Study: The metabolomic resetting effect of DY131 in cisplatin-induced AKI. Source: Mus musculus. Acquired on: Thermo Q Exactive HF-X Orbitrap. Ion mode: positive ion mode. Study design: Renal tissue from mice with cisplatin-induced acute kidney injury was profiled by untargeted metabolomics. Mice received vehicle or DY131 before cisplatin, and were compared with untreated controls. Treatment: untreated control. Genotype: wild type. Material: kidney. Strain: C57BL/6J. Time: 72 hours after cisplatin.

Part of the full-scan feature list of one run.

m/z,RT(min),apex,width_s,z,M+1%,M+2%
412.3,3.81,1.5e5,4,-,-,-
436.3,3.81,1.1e5,5,-,-,-
225.0,3.81,6.6e4,6,-,-,-
272.1,3.81,5.7e4,8,-,-,-
212.1,3.81,5.6e4,9,-,-,-
183.1,3.81,4.3e4,4,-,-,-
243.1,3.81,2.3e4,5,-,-,-
151.1,3.81,2.2e4,6,-,-,-
150.0,3.81,1.9e4,6,-,-,-
452.3,3.83,2.2e5,3,-,-,-
113.1,3.83,1.4e5,13,-,-,-
205.1,3.83,2.5e4,5,-,-,-
267.1,3.84,8.2e4,4,-,-,-
227.2,3.84,3.7e4,8,-,-,-
120.1,3.86,3.1e5,6,-,-,-
388.3,3.86,1.4e5,4,-,-,-
310.2,3.86,1.1e5,5,-,-,-
164.0,3.86,6.9e4,5,-,-,-
96.0,3.86,6.9e4,23,-,-,-
163.1,3.86,5.9e4,7,-,-,-
217.1,3.86,3.6e4,4,-,-,-
162.1,3.86,3.0e4,6,-,-,-
168.1,3.86,2.2e4,6,-,-,-
239.1,3.86,1.8e4,6,-,-,-
298.2,3.88,3.6e5,4,-,-,-
248.2,3.88,3.5e5,4,-,-,-
526.4,3.88,3.0e5,4,1,28,-
175.1,3.88,3.0e5,4,-,-,-
288.2,3.88,2.6e5,4,-,-,-
166.1,3.88,1.8e5,22,-,-,-
231.1,3.88,1.1e5,4,-,-,-
108.1,3.88,1.1e5,10,-,-,-
384.3,3.88,8.1e4,4,-,-,-
386.3,3.88,7.1e4,4,-,-,-
193.1,3.88,7.0e4,9,-,-,-
135.6,3.88,5.7e4,7,-,-,-
228.1,3.88,5.5e4,12,-,-,-
134.0,3.88,5.4e4,6,-,-,-
195.0,3.88,4.0e4,8,-,-,-
252.2,3.88,3.4e4,8,-,-,-
